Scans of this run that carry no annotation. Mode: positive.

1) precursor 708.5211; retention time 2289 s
184.0040(0.28)
185.0040(0.08)
186.0852(0.04)
523.5590(0.02)
567.5477(0.12)
650.4717(1.00)
651.5813(0.02)
663.4802(0.04)
690.5455(0.03)

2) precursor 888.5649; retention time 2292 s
473.3482(0.32)
485.2944(0.23)
487.3620(0.34)
497.2632(0.43)
584.3974(0.49)
666.3847(0.22)
684.7499(0.23)
685.6870(0.28)
701.5275(0.27)
703.5110(1.00)
705.4739(0.25)
743.4495(0.26)
790.8036(0.28)
802.5918(0.21)
814.5902(0.58)
815.5883(0.22)
828.5232(0.22)
829.6182(0.44)
830.6295(0.37)
852.6008(0.38)
870.1583(0.55)
870.8173(0.69)

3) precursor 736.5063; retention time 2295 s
183.1498(0.03)
184.0076(1.00)
185.0103(0.20)
186.0543(0.09)
449.2946(0.03)
450.2740(0.04)
479.2511(0.03)
497.3221(0.02)
498.3789(0.05)
551.5632(0.07)
564.5986(0.04)
580.7059(0.02)
581.5528(0.02)
595.4954(0.10)
655.8553(0.04)
690.5605(0.03)
691.7029(0.04)
718.4264(0.21)
719.6533(0.04)
736.5016(0.14)

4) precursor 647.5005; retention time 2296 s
143.0738(0.02)
157.0223(0.02)
184.0240(1.00)
184.9685(0.03)
203.2179(0.04)
263.2976(0.02)
269.1528(0.04)
337.2546(0.10)
361.3408(0.29)
367.2399(0.03)
629.5027(0.16)

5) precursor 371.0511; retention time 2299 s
129.0719(0.04)
147.0926(0.06)
161.0056(0.02)
194.9958(0.31)
241.1908(0.03)
259.1847(0.16)
268.7894(0.05)
294.9596(0.14)
311.0954(0.12)
313.0814(0.02)
329.0010(1.00)
330.1383(0.03)
353.0313(0.26)
354.0915(0.02)
355.1368(0.13)

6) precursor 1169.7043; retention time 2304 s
441.3592(0.11)
554.6926(0.15)
565.3845(0.15)
646.2256(0.14)
757.6472(0.17)
789.5259(0.19)
841.7374(0.09)
858.1798(0.13)
878.7068(1.00)
885.5421(0.18)
887.4386(0.47)
968.3784(0.18)
995.4458(0.18)
1059.7457(0.10)
1080.3208(0.23)
1095.6667(0.25)
1106.7952(0.13)
1107.4187(0.27)
1110.5841(0.21)
1122.8284(0.13)
1151.4460(0.35)
1152.2432(0.27)

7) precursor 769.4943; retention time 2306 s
120.9653(0.25)
184.0718(1.00)
185.0752(0.13)
195.0010(0.57)
196.0036(0.06)
197.0075(0.05)
201.1632(0.05)
257.2236(0.06)
267.2083(0.20)
285.2191(0.40)
311.2551(0.21)
313.2711(0.77)
337.2704(0.24)
339.2875(0.14)
341.2448(0.45)
359.2541(0.15)
431.2151(0.08)
433.2281(0.11)
457.2295(0.11)
459.2448(0.10)
575.4866(0.09)
597.4824(0.30)

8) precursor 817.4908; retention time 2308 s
120.9652(0.08)
176.9911(0.02)
184.0718(0.47)
185.0754(0.04)
195.0012(0.14)
313.2713(0.22)
351.2145(0.04)
353.2636(0.02)
385.2708(0.13)
407.2524(0.07)
415.2190(0.09)
433.2292(1.00)
487.2120(0.03)
505.2268(0.07)

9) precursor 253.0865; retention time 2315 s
112.1059(0.02)
138.0575(0.30)
139.1656(0.03)
154.1350(0.02)
156.1036(0.04)
178.0956(0.19)
193.1048(0.10)
194.7650(0.12)
196.0804(0.61)
197.0565(0.03)
207.2193(0.02)
210.1273(0.02)
210.9095(0.17)
217.2021(0.07)
235.1188(1.00)
236.1252(0.33)

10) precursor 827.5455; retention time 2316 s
183.9716(0.99)
185.0199(0.09)
287.1212(0.06)
327.2231(0.44)
328.2524(0.45)
341.3347(0.10)
342.3373(0.08)
361.2592(0.11)
387.1716(0.07)
401.3182(0.05)
525.3221(0.06)
543.2285(0.05)
571.5319(0.06)
597.4706(0.08)
628.5905(0.06)
668.6393(0.12)
686.4911(1.00)
740.5298(0.09)
753.5681(0.06)
769.6211(0.06)
772.1422(0.05)
809.6182(0.61)

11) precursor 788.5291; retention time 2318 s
184.0110(1.00)
184.8766(0.06)
199.0084(0.05)
603.5565(0.55)
647.4554(0.18)
728.5242(0.03)
729.5846(0.10)
770.5515(0.10)
771.5574(0.04)

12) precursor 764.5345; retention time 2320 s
184.0183(0.28)
267.2151(0.03)
293.2692(0.02)
339.3479(0.02)
367.3662(0.02)
380.1904(0.04)
385.3065(0.02)
404.3256(0.02)
437.2335(0.10)
463.3491(0.02)
547.5109(0.20)
579.5865(0.08)
602.7804(0.02)
623.5045(1.00)
624.2643(0.03)
705.7018(0.02)
706.5718(0.02)
720.6338(0.03)
728.5394(0.02)
746.5229(0.36)
747.3895(0.09)
764.5232(0.08)

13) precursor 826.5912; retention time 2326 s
183.9568(1.00)
184.8365(0.02)
327.1198(0.23)
341.2885(0.06)
401.2770(0.03)
609.6184(0.03)
641.5861(0.06)
667.5439(0.04)
685.5312(0.35)
686.4221(0.03)
739.3994(0.08)
808.5765(0.17)

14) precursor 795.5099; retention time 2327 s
184.0717(0.76)
185.1310(0.07)
197.1288(0.06)
199.1449(0.06)
213.1618(0.10)
227.1768(0.06)
269.2242(0.11)
283.2407(0.08)
293.2239(0.35)
311.2345(0.59)
313.2714(0.97)
314.2743(0.06)
329.2469(0.07)
341.2420(0.05)
367.2589(0.17)
385.2705(1.00)
403.2805(0.15)
404.7958(0.05)
431.3607(0.05)
612.5381(0.05)
623.4919(0.10)
795.5067(0.10)

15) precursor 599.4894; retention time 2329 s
131.0903(0.03)
201.1403(0.03)
202.1757(0.04)
237.2192(0.02)
239.2242(0.02)
263.2318(0.02)
268.2514(0.06)
269.1504(0.04)
311.2019(0.02)
312.3882(0.03)
313.2865(0.62)
314.2611(1.00)
315.2405(0.68)
345.3662(0.02)
368.3395(0.03)
581.4360(0.03)

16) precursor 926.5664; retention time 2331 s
286.9990(1.00)
313.0918(0.25)
522.5931(0.38)
523.4731(0.18)
546.4470(0.17)
596.3334(0.18)
598.9019(0.18)
621.6962(0.33)
623.4443(0.25)
637.4452(0.38)
729.4161(0.17)
741.7500(0.25)
773.4607(0.20)
806.6156(0.27)
839.6530(0.65)
840.5388(0.28)
841.5098(0.19)
866.5664(0.96)
867.3376(0.28)
868.7333(0.19)
908.6450(0.86)
909.7776(0.23)

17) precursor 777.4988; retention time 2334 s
184.0013(0.09)
184.9950(0.02)
213.1251(0.02)
269.1874(0.06)
293.1338(0.17)
311.1306(0.20)
313.2288(0.50)
367.2386(0.04)
385.2122(1.00)
386.1124(0.03)
449.2240(0.10)
465.2062(0.03)
503.3261(0.03)
521.3704(0.03)
623.4239(0.03)
759.4814(0.69)
760.3794(0.03)

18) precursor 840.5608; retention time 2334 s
124.9988(0.03)
184.0717(1.00)
198.9733(0.02)
313.2706(0.04)
385.2703(0.08)
437.1999(0.18)
438.2037(0.11)
509.1989(0.05)
510.2049(0.06)
766.4297(0.03)

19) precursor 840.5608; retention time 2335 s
184.0650(0.15)
293.3198(0.03)
311.2418(0.03)
313.2504(0.24)
385.2462(1.00)
386.0602(0.02)
437.2182(0.20)
438.2903(0.22)
449.2675(0.03)
509.2000(0.11)
510.2379(0.12)
623.6093(0.49)
624.5760(0.03)
655.6183(0.86)
656.5128(0.03)
742.6765(0.02)
759.5371(0.19)
766.5327(0.09)
777.5143(0.19)
781.5684(0.08)
795.5074(0.09)
822.7163(0.13)

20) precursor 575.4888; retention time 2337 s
133.0833(0.32)
135.1544(0.54)
149.1190(0.34)
164.1315(0.28)
220.1844(0.27)
237.2140(0.50)
238.2614(0.42)
239.1622(0.39)
240.2914(0.32)
245.1725(0.34)
263.2476(0.84)
264.2364(0.57)
315.3686(0.30)
317.3045(0.30)
318.2326(0.54)
319.2612(0.72)
320.2870(0.85)
321.2663(0.69)
338.2867(0.44)
339.3128(0.31)
501.5260(0.44)
557.4946(1.00)

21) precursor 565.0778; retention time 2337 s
116.9671(0.19)
118.8365(0.03)
120.0652(0.02)
122.8672(0.02)
148.1248(0.03)
184.0719(0.10)
190.1570(0.03)
195.0345(1.00)
247.2014(0.02)
268.9476(0.06)
274.1318(0.03)
310.9918(0.04)
329.0034(0.05)
497.4673(0.02)

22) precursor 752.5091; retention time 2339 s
183.9769(1.00)
185.0020(0.30)
186.0363(0.11)
360.2038(0.02)
361.2746(0.02)
364.2252(0.07)
389.2957(0.04)
392.2613(0.04)
535.5518(0.08)
611.5930(0.07)
693.4672(0.03)
734.5376(0.09)

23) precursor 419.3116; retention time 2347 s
71.0925(0.06)
113.1332(0.03)
127.0722(0.46)
141.1782(0.06)
148.9641(0.15)
261.1440(0.09)
275.0685(1.00)
289.1168(0.10)
293.1734(0.18)
401.3951(0.03)
402.3952(0.03)

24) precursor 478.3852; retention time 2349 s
96.9070(0.30)
100.1110(0.56)
119.9524(0.28)
124.9989(0.79)
132.8680(0.28)
149.0223(1.00)
153.0712(0.29)
169.0839(0.33)
184.0719(0.83)
264.9271(0.27)
346.1438(0.30)
419.2493(0.91)
420.1916(0.33)
439.9676(0.33)

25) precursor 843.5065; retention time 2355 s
91.0537(0.03)
93.0692(0.03)
95.0848(0.04)
119.0846(0.02)
120.9652(0.52)
121.1004(0.03)
135.1151(0.03)
176.9915(0.04)
184.0717(0.76)
185.0752(0.05)
195.0010(0.14)
265.2517(0.03)
339.2866(1.00)
351.2143(0.06)
361.2678(0.09)
385.2706(0.68)
407.2524(0.81)
425.2602(0.04)
441.2347(0.04)
459.2446(0.51)
487.2096(0.16)
505.2280(0.97)

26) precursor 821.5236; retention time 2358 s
95.0850(0.06)
129.0540(0.04)
171.1154(0.04)
184.0719(1.00)
185.0764(0.07)
187.9371(0.03)
220.8489(0.03)
283.2388(0.04)
293.2231(0.12)
302.7936(0.04)
311.2348(0.17)
339.2868(0.88)
367.2592(0.05)
370.4426(0.03)
379.8105(0.03)
385.2707(0.27)
402.6820(0.03)
434.2277(0.03)
483.2480(0.06)
535.6614(0.03)
638.4775(0.05)
811.0543(0.03)

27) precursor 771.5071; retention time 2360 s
184.0373(0.15)
269.1670(0.06)
287.2296(0.03)
313.2917(0.19)
341.2932(0.03)
342.3169(0.04)
361.2988(0.27)
361.9272(0.04)
433.3132(0.04)
459.2878(0.04)
589.4954(0.03)
597.5659(0.12)
598.5453(0.10)
599.5085(1.00)
617.4948(0.03)
630.5083(0.09)
673.5857(0.03)
712.5793(0.13)
713.4712(0.26)
735.5258(0.04)
753.5470(0.44)
754.4325(0.04)

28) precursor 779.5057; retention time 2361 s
183.9923(0.09)
269.2306(0.06)
294.1138(0.11)
311.2373(0.10)
312.2210(0.15)
313.2104(0.23)
314.2853(0.24)
315.3156(0.14)
339.2301(0.07)
361.3356(0.06)
385.2518(0.45)
386.2260(0.74)
387.2157(0.55)
450.3291(0.08)
607.5936(0.10)
622.4441(0.13)
625.5356(0.10)
638.5908(0.22)
705.5067(0.06)
761.4766(1.00)
762.4572(0.06)
779.5074(0.07)

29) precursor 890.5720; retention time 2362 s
387.4345(0.13)
489.1693(0.10)
511.2632(0.14)
513.2758(0.13)
573.6677(0.14)
585.6320(0.12)
595.4757(0.08)
597.4877(0.34)
651.5342(0.22)
673.6044(0.42)
705.5916(0.23)
714.9536(0.09)
774.6211(0.11)
803.5132(0.09)
817.3906(0.09)
830.5203(1.00)
831.6627(0.21)
832.5189(0.12)
855.0238(0.19)
872.6392(0.33)
873.6768(0.16)
881.6730(0.09)

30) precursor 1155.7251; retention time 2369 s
313.2611(0.17)
540.5941(1.00)
568.1941(0.10)
664.5663(0.11)
701.7274(0.17)
702.6414(0.71)
774.9850(0.11)
802.6578(0.10)
805.3690(0.14)
809.7554(0.13)
828.3323(0.13)
843.3914(0.11)
864.5605(0.45)
873.6549(0.18)
877.9293(0.11)
1013.5579(0.13)
1048.7500(0.17)
1071.4016(0.10)
1093.4056(0.19)
1094.0750(0.13)
1111.1621(0.13)
1138.1492(0.51)

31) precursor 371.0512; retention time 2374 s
128.9963(0.06)
147.0204(0.07)
161.1049(0.03)
194.9729(0.33)
203.1293(0.03)
241.1321(0.05)
259.1065(0.22)
269.0229(0.06)
286.9085(0.04)
294.9795(0.16)
311.1353(0.09)
313.1589(0.03)
328.9778(1.00)
329.8695(0.04)
353.0606(0.33)
354.1260(0.03)
355.0212(0.21)

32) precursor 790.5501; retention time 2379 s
184.0215(0.04)
461.1796(0.02)
573.5084(1.00)
574.2557(0.05)
605.5803(0.43)
619.4702(0.25)
649.5756(0.03)
772.4960(0.03)

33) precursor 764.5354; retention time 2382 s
184.0518(0.31)
185.0663(0.03)
401.2061(0.03)
437.2250(0.05)
451.2693(0.02)
547.5067(0.20)
579.4875(0.08)
605.5131(0.02)
613.7261(0.02)
623.4855(1.00)
641.5504(0.02)
691.4034(0.02)
701.4867(0.03)
705.5151(0.03)
706.5371(0.07)
728.4713(0.04)
730.5343(0.02)
746.5326(0.33)
747.5255(0.05)

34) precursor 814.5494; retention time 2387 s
183.9657(0.40)
185.0484(0.05)
437.1117(0.22)
485.1890(0.03)
597.4540(1.00)
598.1349(0.04)
627.5511(0.02)
628.6076(0.03)
629.5413(0.52)
673.5178(0.03)
740.5439(0.02)
741.4858(0.03)
755.4742(0.07)
756.5022(0.03)
769.6829(0.03)
780.5869(0.02)
796.5824(0.17)
797.5433(0.04)

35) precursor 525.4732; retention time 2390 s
109.0868(0.17)
110.1505(0.06)
123.0994(0.25)
124.1084(0.17)
125.1331(0.11)
137.1290(0.16)
138.1429(0.14)
151.1149(0.07)
152.0935(0.07)
184.1254(0.16)
193.1505(0.06)
211.1332(0.75)
212.1167(1.00)
213.2034(0.31)
221.2169(0.11)
222.1965(0.07)
239.1524(0.62)
240.1823(0.94)
241.2196(0.39)
314.3046(0.06)
507.4010(0.92)
508.3994(0.06)

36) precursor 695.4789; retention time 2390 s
145.0786(0.05)
150.0985(0.04)
159.0863(0.05)
184.0718(1.00)
185.0752(0.17)
203.7719(0.05)
215.8983(0.05)
227.0686(0.05)
249.0904(0.06)
265.0374(0.05)
279.1248(0.05)
281.1560(0.07)
311.3645(0.06)
336.8813(0.06)
365.1099(0.06)
512.4364(0.14)
563.4553(0.06)
599.3265(0.04)
654.9767(0.05)
655.6400(0.05)

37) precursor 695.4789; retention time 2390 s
184.1242(0.66)
185.1179(0.12)
277.2706(0.08)
429.1859(0.08)
439.1251(0.24)
494.5951(0.07)
552.4141(0.07)
567.5518(0.14)
571.4609(0.19)
573.4294(0.08)
575.5827(0.14)
597.5272(0.27)
614.5328(0.10)
621.5294(0.08)
635.2216(0.12)
636.4979(1.00)
637.5662(0.20)
640.6687(0.14)
652.5500(0.10)
677.4517(0.28)
678.4358(0.26)
679.2426(0.09)

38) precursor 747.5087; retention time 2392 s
183.9848(1.00)
185.0289(0.19)
313.2047(0.43)
337.2179(0.66)
364.3120(0.25)
365.1998(0.30)
383.2323(0.06)
384.3717(0.09)
463.2106(0.11)
496.3586(0.07)
497.3322(0.06)
562.5930(0.10)
565.5054(0.05)
575.5865(0.12)
606.6031(0.28)
649.5941(0.24)
688.5602(0.09)
689.5487(0.35)
690.5309(0.05)
711.6031(0.26)
729.5389(0.84)
730.5082(0.12)

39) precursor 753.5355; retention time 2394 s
183.9545(0.40)
231.0388(0.07)
269.1420(0.11)
270.2006(0.13)
287.2407(0.06)
313.2690(0.18)
314.2742(0.14)
361.2028(0.53)
362.2298(0.63)
391.2732(0.05)
393.2063(0.05)
449.2624(0.06)
523.5674(0.22)
537.5487(0.09)
597.5164(0.48)
613.5657(0.32)
673.5695(0.06)
681.4486(0.05)
694.3099(0.05)
695.4271(0.45)
736.4714(1.00)
737.2004(0.05)

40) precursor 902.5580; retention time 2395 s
257.0366(0.19)
523.5729(0.79)
597.5861(0.53)
603.6121(0.28)
646.2690(0.25)
708.5415(0.24)
717.5564(0.48)
740.6224(0.26)
741.5896(0.34)
745.0104(0.22)
782.5085(0.21)
790.6099(0.31)
815.5807(1.00)
816.4106(0.70)
818.1118(0.30)
826.4907(0.58)
842.4961(0.43)
843.5592(0.22)
844.5535(0.48)
857.4744(0.26)
884.5988(0.87)
885.8885(0.59)

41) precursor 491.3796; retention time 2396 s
213.1647(0.11)
229.1852(0.08)
260.3206(0.16)
292.1288(0.13)
309.0676(0.11)
333.1245(0.11)
342.2061(0.12)
361.2072(0.15)
364.2607(0.08)
403.1085(0.16)
413.2688(0.08)
417.1175(0.13)
427.4763(0.20)
428.3758(0.77)
431.2597(0.75)
433.2732(0.44)
435.2070(0.27)
445.3488(0.22)
446.3069(0.85)
473.3486(1.00)
474.3238(0.50)
488.0707(0.09)

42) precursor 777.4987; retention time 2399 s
124.9989(0.03)
155.0092(0.04)
184.0719(1.00)
185.0754(0.12)
269.2250(0.03)
293.2246(0.09)
311.2345(0.14)
313.2713(0.51)
385.2710(0.11)
777.4984(0.06)

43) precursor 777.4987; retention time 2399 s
184.0007(0.19)
185.0680(0.03)
293.2405(0.08)
311.2180(0.12)
313.2033(0.44)
367.2446(0.03)
385.2439(0.33)
386.1852(0.02)
449.2444(0.08)
465.2351(0.04)
503.3022(0.03)
523.4371(0.03)
550.2517(0.07)
623.4787(0.04)
636.5503(0.09)
717.4698(0.14)
759.4874(1.00)
760.5693(0.02)

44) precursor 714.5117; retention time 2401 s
183.9753(1.00)
301.1435(0.06)
303.1608(0.07)
341.4030(0.06)
395.3336(0.11)
411.2697(0.05)
431.3015(0.08)
438.3142(0.05)
448.2249(0.12)
474.3041(0.06)
542.5331(0.15)
573.5262(0.11)
578.1738(0.06)
616.4788(0.23)
633.5392(0.07)
654.4891(0.07)
655.4224(0.20)
656.4799(0.13)
669.5774(0.12)
679.5917(0.12)
696.5588(0.37)
697.5491(0.18)

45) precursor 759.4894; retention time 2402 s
181.0511(0.06)
184.0019(0.74)
185.0505(0.12)
209.0760(0.07)
211.0302(0.18)
213.0639(0.06)
223.1132(0.07)
293.1420(0.25)
311.1075(0.09)
313.2802(0.31)
349.1759(0.19)
367.2786(0.14)
375.1740(0.16)
393.2907(0.10)
449.2284(1.00)
449.9523(0.08)
491.3334(0.09)
503.2538(0.37)
504.1541(0.06)
574.5101(0.35)
623.5129(0.39)
741.6030(0.09)

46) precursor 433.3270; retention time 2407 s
85.0924(0.44)
99.1104(0.22)
127.0851(0.85)
141.0723(0.88)
148.9651(0.10)
167.0196(0.04)
239.1795(0.02)
275.0652(1.00)
287.7852(0.03)
289.0747(0.85)
293.1070(0.50)
307.1459(0.42)
320.8925(0.10)
322.9654(0.07)
415.2373(0.08)

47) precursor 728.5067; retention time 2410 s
184.0255(1.00)
185.0227(0.28)
186.0083(0.12)
669.5022(0.06)

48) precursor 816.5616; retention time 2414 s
184.0002(0.14)
184.9434(0.02)
313.1960(0.03)
361.2521(0.22)
599.5016(1.00)
631.5919(0.05)
735.4731(0.07)
753.6327(0.06)
756.4073(0.03)
771.4830(0.05)
798.5956(0.06)
799.5200(0.03)

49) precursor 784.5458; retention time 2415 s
184.0125(0.17)
339.3336(0.03)
455.2153(0.04)
599.5065(0.31)
625.6132(0.06)
643.5655(1.00)
644.6332(0.02)
726.5281(0.07)
766.5265(0.07)

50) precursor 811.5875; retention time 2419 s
184.0017(0.45)
184.9675(0.05)
388.3699(0.03)
455.1700(0.08)
523.5013(0.02)
602.4323(0.05)
626.6316(0.11)
669.6190(0.06)
670.5935(1.00)
671.6473(0.03)
713.7430(0.04)
752.6422(0.04)
793.6385(0.16)
794.5476(0.03)

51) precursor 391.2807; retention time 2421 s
113.0814(0.36)
148.9112(0.97)
166.9132(0.20)
203.1384(0.02)
218.2700(0.02)
261.1398(0.18)
279.0725(1.00)
289.2217(0.02)
331.1406(0.02)
334.1895(0.02)
346.0771(0.05)
373.2694(0.06)
374.3058(0.16)

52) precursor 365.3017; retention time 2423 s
135.0753(0.02)
155.0735(0.02)
167.2119(0.02)
291.2880(0.02)
305.2015(0.02)
333.2166(1.00)
334.2451(0.10)
334.9801(0.02)
347.3048(0.19)
348.3005(0.06)

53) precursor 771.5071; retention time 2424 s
184.0701(0.28)
185.0023(0.06)
269.1278(0.08)
287.3495(0.04)
313.3071(0.08)
361.2397(0.56)
433.2788(0.07)
434.2976(0.11)
435.2115(0.10)
449.2977(0.02)
497.3952(0.04)
523.5212(0.08)
524.4893(0.34)
586.6467(0.03)
599.4561(0.20)
630.6111(0.09)
673.4879(0.03)
697.5044(0.03)
712.6089(0.04)
713.4188(0.03)
735.6173(0.11)
753.4878(1.00)

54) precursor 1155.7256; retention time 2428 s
274.1271(0.04)
292.1107(0.04)
454.0798(0.04)
475.3343(0.05)
522.5798(0.47)
540.5778(1.00)
545.0079(0.06)
607.3359(0.07)
623.6652(0.03)
702.6337(0.45)
769.6195(0.03)
846.7079(0.09)
864.5574(0.39)
865.3081(0.06)
866.0332(0.04)
975.8315(0.03)
986.7119(0.03)
1006.7896(0.03)
1023.7375(0.03)
1097.5795(0.16)
1123.8098(0.03)
1136.8582(0.12)

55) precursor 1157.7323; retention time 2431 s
524.5557(0.51)
540.6670(0.56)
541.5890(0.81)
542.6825(0.51)
567.9230(0.24)
613.6637(0.15)
624.7647(0.44)
702.6523(0.30)
703.5300(1.00)
704.4326(0.29)
713.3711(0.22)
742.3348(0.19)
746.6095(0.15)
843.6238(0.17)
865.8062(0.76)
866.7286(0.24)
945.5450(0.15)
997.7852(0.38)
1025.6936(0.25)
1044.2981(0.40)
1099.6605(0.42)
1139.8046(0.31)

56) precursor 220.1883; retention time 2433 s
82.0350(0.06)
111.1111(0.08)
124.1564(0.28)
132.9260(0.12)
136.1738(0.08)
160.0838(0.27)
161.0710(0.17)
162.1859(0.21)
163.0453(0.30)
165.1260(0.09)
175.1279(0.08)
176.0745(0.20)
177.0828(0.21)
178.0823(0.15)
178.8831(0.17)
186.1237(0.16)
191.1971(0.05)
192.0544(0.20)
200.8507(0.09)
202.2573(1.00)
203.2197(0.55)
205.1346(0.09)

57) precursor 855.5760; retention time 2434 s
184.1094(0.08)
331.1233(0.06)
339.3351(0.06)
387.1861(0.06)
469.3564(0.22)
495.2653(0.13)
517.3607(0.21)
524.5956(0.22)
525.5146(0.05)
535.6044(0.05)
550.5899(0.45)
595.3643(0.04)
599.4973(0.05)
621.5808(0.05)
657.0664(0.07)
670.5444(0.27)
767.6898(0.06)
781.5927(0.05)
795.6858(0.13)
799.5684(0.05)
825.6783(0.05)
837.5419(1.00)

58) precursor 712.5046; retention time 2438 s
154.9744(0.48)
155.9261(0.25)
184.0305(0.47)
221.1028(0.15)
375.2319(0.30)
394.2985(0.43)
418.0526(0.17)
449.3188(0.45)
450.1725(0.47)
455.2070(0.16)
456.2698(0.21)
474.3481(0.28)
503.4684(0.34)
539.6642(0.15)
540.5944(0.42)
543.7267(0.17)
558.5649(0.34)
576.5938(1.00)
631.5293(0.32)
676.6476(0.16)
694.6659(0.55)
695.8947(0.16)

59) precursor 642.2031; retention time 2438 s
206.9883(0.03)
222.9865(0.14)
350.3454(0.02)
355.0168(0.37)
371.0378(0.54)
371.7454(0.03)
386.3312(0.02)
445.0580(0.32)
577.0707(0.04)
591.6820(0.03)
593.0478(1.00)
593.8148(0.03)
597.4177(0.06)
607.1237(0.23)
623.7910(0.02)
624.4910(0.03)

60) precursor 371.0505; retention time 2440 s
128.9738(0.09)
146.9745(0.08)
161.0227(0.04)
194.9419(0.30)
202.9447(0.02)
241.1728(0.07)
252.9221(0.02)
258.0078(0.02)
259.1456(0.25)
287.0595(0.04)
294.9586(0.16)
311.1140(0.18)
329.0035(1.00)
330.0945(0.02)
339.1323(0.02)
353.2293(0.27)
354.3750(0.06)
355.0115(0.50)

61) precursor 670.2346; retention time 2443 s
206.9767(0.04)
223.0294(0.14)
280.9962(0.05)
296.9922(0.02)
354.9936(1.00)
355.7352(0.02)
371.0019(0.79)
407.0476(0.04)
429.1367(0.11)
445.0769(0.42)
577.1457(0.08)
591.8266(0.03)
593.0634(0.96)
607.1311(0.17)
651.7629(0.03)
652.3754(0.11)
653.3686(0.04)

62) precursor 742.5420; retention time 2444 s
523.5194(0.19)
524.5292(0.33)
525.5033(1.00)
526.3391(0.02)

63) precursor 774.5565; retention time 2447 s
184.0004(1.00)
478.3067(0.02)
496.3448(0.10)
520.4353(0.06)
756.5065(0.16)

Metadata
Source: Mus musculus
Preparation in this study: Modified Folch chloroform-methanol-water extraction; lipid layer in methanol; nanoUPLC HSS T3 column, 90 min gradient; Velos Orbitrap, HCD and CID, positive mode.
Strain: C57BL/6J
Material: lung
Method: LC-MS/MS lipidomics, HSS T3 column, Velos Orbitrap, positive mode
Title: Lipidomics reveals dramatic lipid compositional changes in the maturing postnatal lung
